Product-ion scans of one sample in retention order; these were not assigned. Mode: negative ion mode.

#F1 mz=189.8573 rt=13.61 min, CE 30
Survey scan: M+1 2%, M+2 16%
ion at 61.987, 16
ion at 82.076, 1
ion at 143.864, 100
ion at 161.875, 50
ion at 189.857, 12

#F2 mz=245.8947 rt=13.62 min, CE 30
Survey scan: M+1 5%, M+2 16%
ion at 61.987, 100
ion at 63.991, 1
ion at 153.908, 2
ion at 169.939, 1
ion at 199.901, 39
ion at 245.895, 41

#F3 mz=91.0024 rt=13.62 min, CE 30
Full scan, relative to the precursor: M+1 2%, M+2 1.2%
ion at 76.525, 90
ion at 86.650, 100

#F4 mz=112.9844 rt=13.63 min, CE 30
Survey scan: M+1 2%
ion at 56.613, 74
ion at 57.022, 88
ion at 61.971, 86
ion at 68.995, 100
ion at 88.561, 77
ion at 92.214, 76
ion at 103.586, 74
ion at 107.542, 73

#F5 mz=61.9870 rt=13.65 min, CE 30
ion at 61.987, 100

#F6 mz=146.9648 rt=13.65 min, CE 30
ion at 61.987, 100
ion at 146.964, 1

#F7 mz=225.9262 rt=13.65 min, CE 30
ion at 61.987, 100
ion at 194.433, 1
ion at 225.926, 62

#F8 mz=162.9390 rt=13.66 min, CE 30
ion at 61.987, 100
ion at 116.920, 2

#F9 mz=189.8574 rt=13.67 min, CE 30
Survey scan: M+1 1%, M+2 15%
ion at 57.944, 1
ion at 61.987, 15
ion at 67.993, 1
ion at 77.971, 1
ion at 143.864, 100
ion at 161.875, 47
ion at 189.858, 13

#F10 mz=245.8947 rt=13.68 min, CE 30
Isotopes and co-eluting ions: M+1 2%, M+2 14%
ion at 61.987, 100
ion at 199.901, 36
ion at 245.895, 39

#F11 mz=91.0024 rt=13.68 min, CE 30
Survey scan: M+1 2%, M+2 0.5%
ion at 56.812, 88
ion at 67.417, 97
ion at 69.670, 89
ion at 70.411, 100
ion at 75.832, 90

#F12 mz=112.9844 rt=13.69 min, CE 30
ion at 68.994, 100
ion at 73.367, 86
ion at 85.710, 88
ion at 98.091, 86

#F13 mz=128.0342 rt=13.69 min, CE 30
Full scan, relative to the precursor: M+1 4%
ion at 94.235, 2
ion at 128.034, 100

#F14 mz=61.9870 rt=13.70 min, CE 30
ion at 61.987, 100

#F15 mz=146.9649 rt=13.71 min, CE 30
ion at 61.987, 100

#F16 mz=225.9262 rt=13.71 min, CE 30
ion at 61.987, 100
ion at 225.927, 61

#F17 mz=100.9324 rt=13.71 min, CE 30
ion at 59.013, 60
ion at 71.013, 19
ion at 73.028, 87
ion at 100.933, 100

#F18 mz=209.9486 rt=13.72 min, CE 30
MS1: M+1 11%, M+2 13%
ion at 61.987, 100
ion at 209.949, 74

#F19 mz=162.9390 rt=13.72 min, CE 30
ion at 61.987, 100
ion at 116.920, 2

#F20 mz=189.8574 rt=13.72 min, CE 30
ion at 61.987, 17
ion at 143.864, 100
ion at 157.003, 1
ion at 161.875, 49
ion at 189.858, 14

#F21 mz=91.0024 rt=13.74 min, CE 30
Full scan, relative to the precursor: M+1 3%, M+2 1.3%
ion at 68.047, 100
ion at 75.890, 87

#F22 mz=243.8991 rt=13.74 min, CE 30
ion at 61.987, 100
ion at 151.912, 2
ion at 197.906, 39
ion at 216.148, 1
ion at 243.899, 41

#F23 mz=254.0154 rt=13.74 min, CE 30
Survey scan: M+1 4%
ion at 61.987, 100
ion at 70.860, 3
ion at 121.776, 3
ion at 217.851, 5

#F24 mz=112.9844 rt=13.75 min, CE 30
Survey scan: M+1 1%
ion at 51.346, 73
ion at 55.677, 65
ion at 60.494, 83
ion at 66.693, 65
ion at 72.745, 75
ion at 76.794, 71
ion at 85.029, 100

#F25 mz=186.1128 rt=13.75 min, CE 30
ion at 61.987, 16
ion at 141.867, 100
ion at 159.878, 51

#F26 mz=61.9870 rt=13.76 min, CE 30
ion at 61.987, 100

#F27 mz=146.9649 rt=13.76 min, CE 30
ion at 61.987, 100

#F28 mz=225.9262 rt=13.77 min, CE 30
ion at 61.987, 100
ion at 67.689, 1
ion at 225.926, 69

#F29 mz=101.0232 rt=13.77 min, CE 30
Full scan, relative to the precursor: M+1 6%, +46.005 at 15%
ion at 53.900, 13
ion at 59.013, 60
ion at 73.028, 100
ion at 101.023, 28

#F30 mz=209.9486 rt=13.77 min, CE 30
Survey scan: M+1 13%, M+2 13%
ion at 61.987, 100
ion at 209.949, 71

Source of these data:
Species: Arabidopsis thaliana
Mass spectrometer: Thermo Q Exactive HF hybrid Orbitrap
This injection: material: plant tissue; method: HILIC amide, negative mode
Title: Arabidopsis Nit1 knockout metabolomics
Repository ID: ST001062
